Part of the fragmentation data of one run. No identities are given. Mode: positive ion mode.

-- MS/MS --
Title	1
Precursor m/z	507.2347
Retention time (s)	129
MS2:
197.1273:0.11
279.1399:0.22
293.1473:0.24
304.1170:0.17
433.1961:0.85
434.1942:0.24
475.2139:1.00
476.2056:0.34
477.2090:0.10
507.2343:0.29

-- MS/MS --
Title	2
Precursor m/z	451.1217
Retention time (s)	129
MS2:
141.9652:0.07
142.9348:0.07
187.1355:0.12
208.9655:0.08
308.0439:0.08
334.1138:0.08
350.1512:0.07
371.1655:0.08
432.7591:0.08
451.1202:1.00

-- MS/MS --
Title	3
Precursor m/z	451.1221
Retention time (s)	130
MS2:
142.9436:0.05
235.1444:0.05
260.1039:0.05
303.8289:0.07
331.1753:0.09
357.0561:0.05
382.2789:0.08
392.1672:0.05
411.4838:0.07
451.1214:1.00

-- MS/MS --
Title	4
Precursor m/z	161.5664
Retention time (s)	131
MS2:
83.9094:0.21
100.0277:0.16
100.9901:0.30
113.0361:0.45
115.0554:0.17
117.0391:0.17
119.0045:0.24
126.0436:1.00
139.0516:0.72
145.0156:0.45

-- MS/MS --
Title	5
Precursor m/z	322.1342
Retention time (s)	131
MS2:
120.0805:0.03
145.0154:0.03
180.0463:0.02
262.1342:0.06
277.0959:0.04
297.9786:0.03
319.1411:0.04
320.0831:0.03
320.1410:1.00
322.1345:0.19

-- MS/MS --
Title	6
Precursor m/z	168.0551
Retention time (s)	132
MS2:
84.9589:0.09
104.0305:0.04
122.0442:0.04
126.0430:0.17
126.9656:0.04
139.0503:0.23
147.0362:0.04
155.0457:0.07
163.0338:0.04
168.0541:1.00

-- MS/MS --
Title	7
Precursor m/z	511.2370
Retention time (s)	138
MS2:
129.0699:0.06
129.1006:0.06
201.0121:0.06
214.0774:0.06
306.1764:0.08
349.1056:0.07
474.7741:0.07
492.2110:0.13
509.1629:1.00
511.2360:0.48

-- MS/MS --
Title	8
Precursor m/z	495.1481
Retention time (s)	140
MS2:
151.0342:0.03
153.0293:0.03
217.1360:0.05
290.0929:0.03
331.1724:0.06
337.0797:0.03
375.2057:0.13
441.6680:0.03
453.0966:0.03
495.1471:1.00

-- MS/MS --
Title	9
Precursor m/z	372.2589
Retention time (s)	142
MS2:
89.0581:0.15
133.0833:0.09
177.1107:0.11
193.0633:0.09
221.1372:0.17
327.2018:0.87
328.2029:0.10
341.1723:0.13
352.1579:0.11
372.2600:1.00

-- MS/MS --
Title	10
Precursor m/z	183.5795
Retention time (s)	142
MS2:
126.0434:0.15
139.0512:0.44
145.0157:0.21
148.0566:0.15
149.1429:0.08
161.0650:1.00
162.0687:0.08
163.0276:0.24
164.0313:0.09
181.0402:0.09

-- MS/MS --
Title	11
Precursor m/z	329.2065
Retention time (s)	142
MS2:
89.0592:0.91
90.0628:0.06
133.0855:1.00
134.0890:0.11
177.1119:0.43
178.1151:0.06
221.1382:0.09
239.1492:0.08
283.1753:0.08
327.2010:0.96

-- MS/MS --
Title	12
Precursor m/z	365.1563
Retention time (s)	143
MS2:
305.1566:0.14
306.1581:0.03
363.1627:1.00
365.1595:0.17

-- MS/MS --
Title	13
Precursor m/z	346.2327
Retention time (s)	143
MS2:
89.0592:0.43
133.0855:0.43
134.0886:0.05
177.1122:0.20
183.0785:0.05
221.1384:0.05
327.2012:1.00
328.2044:0.32
329.2061:0.05
344.2285:0.05

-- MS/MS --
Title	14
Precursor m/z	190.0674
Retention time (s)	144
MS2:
113.0372:0.03
126.0447:0.12
137.0152:0.03
138.0332:0.04
139.0508:0.13
145.0256:0.03
161.0642:0.19
167.9727:0.03
168.0552:0.05
190.0674:1.00

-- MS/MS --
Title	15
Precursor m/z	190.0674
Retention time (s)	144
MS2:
82.0179:0.04
100.9915:0.05
129.0939:0.04
139.0526:0.09
145.0205:0.06
148.0556:0.04
153.0098:0.03
161.0657:0.24
168.0573:0.10
190.0684:1.00

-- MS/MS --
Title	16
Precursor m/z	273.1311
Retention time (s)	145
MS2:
86.0993:0.04
116.0185:0.04
120.0834:0.12
123.1160:0.05
153.0524:0.04
158.0972:0.05
226.9113:0.04
233.0724:0.04
256.1564:0.04
273.1314:1.00

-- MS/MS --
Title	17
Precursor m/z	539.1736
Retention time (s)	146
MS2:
168.9556:0.03
230.0757:0.04
237.0755:0.03
250.0132:0.03
377.1510:0.05
412.9077:0.03
419.2257:0.08
439.2317:0.06
533.1119:0.03
539.1725:1.00

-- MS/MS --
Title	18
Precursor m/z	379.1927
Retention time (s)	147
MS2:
130.0618:0.07
150.0556:0.05
263.1377:0.11
301.1136:0.06
319.1451:0.07
331.1510:0.05
355.1046:0.05
377.1419:0.46
377.1950:0.07
379.1946:1.00

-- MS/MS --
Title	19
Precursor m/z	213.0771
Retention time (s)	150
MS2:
89.0597:0.06
139.0339:0.06
147.0410:0.17
160.0417:0.06
161.0648:0.08
178.9982:0.08
181.0701:0.07
182.0600:0.12
205.0156:0.27
213.0781:1.00

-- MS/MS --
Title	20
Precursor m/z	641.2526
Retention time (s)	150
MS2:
89.0592:0.20
133.0855:0.23
156.0111:0.12
177.1119:0.10
221.1401:0.03
271.0321:0.13
371.2274:1.00
372.2307:0.16
373.2329:0.03

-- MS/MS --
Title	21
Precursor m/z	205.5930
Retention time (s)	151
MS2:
126.0438:0.10
139.0521:0.31
143.0011:0.06
145.0156:0.16
148.0568:0.18
152.0589:0.06
161.0645:0.66
163.0271:0.38
183.0786:1.00
189.0430:0.15

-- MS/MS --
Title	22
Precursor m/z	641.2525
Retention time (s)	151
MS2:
89.0594:0.13
133.0853:0.20
156.0111:0.09
177.1124:0.09
221.1395:0.03
271.0314:0.10
283.1740:0.02
371.2269:1.00
372.2303:0.18
373.2339:0.03

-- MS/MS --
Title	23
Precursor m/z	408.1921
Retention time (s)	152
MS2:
349.1837:0.47
350.1870:0.06
408.1922:1.00

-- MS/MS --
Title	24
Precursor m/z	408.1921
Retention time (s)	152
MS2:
349.1836:0.52
350.1874:0.11
408.1925:1.00

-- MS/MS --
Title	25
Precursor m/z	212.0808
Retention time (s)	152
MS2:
100.9903:0.03
126.0411:0.03
138.0879:0.03
139.0519:0.09
147.0410:0.03
151.1126:0.04
152.0599:0.04
161.0641:0.15
183.0783:0.23
212.0804:1.00

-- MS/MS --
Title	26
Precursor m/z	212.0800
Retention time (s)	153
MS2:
125.9925:0.04
133.0645:0.04
139.0510:0.08
152.1147:0.04
161.0654:0.11
180.0583:0.04
181.0380:0.05
183.0796:0.18
195.1047:0.04
212.0809:1.00

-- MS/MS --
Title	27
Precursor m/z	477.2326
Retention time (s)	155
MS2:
133.0824:0.09
187.1151:0.07
342.1579:0.08
348.9864:0.07
350.9629:0.08
370.1796:0.06
371.1998:0.06
389.0737:0.06
474.2373:0.06
477.2314:1.00

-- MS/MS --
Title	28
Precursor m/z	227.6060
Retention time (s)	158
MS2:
139.0503:0.15
145.0180:0.06
161.0645:0.40
163.0280:0.27
174.0735:0.14
181.0381:0.07
183.0785:0.70
189.0425:0.24
205.0914:1.00
207.0531:0.37

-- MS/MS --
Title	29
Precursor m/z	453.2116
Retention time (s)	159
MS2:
393.2103:0.12
394.2115:0.02
451.2147:1.00
453.2131:0.15

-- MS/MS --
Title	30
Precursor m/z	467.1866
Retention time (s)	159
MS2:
163.0295:0.05
233.0667:0.04
349.1793:0.04
407.1874:0.25
408.0679:0.03
415.2598:0.03
425.1512:0.04
465.1212:0.03
465.1934:1.00
467.1836:0.61

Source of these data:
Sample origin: Homo sapiens
MS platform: maXis
Study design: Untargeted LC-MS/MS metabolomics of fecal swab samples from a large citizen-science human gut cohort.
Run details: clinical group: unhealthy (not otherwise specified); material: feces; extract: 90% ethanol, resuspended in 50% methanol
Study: AmericanGut3K dataset
Tags: Fecal
MassIVE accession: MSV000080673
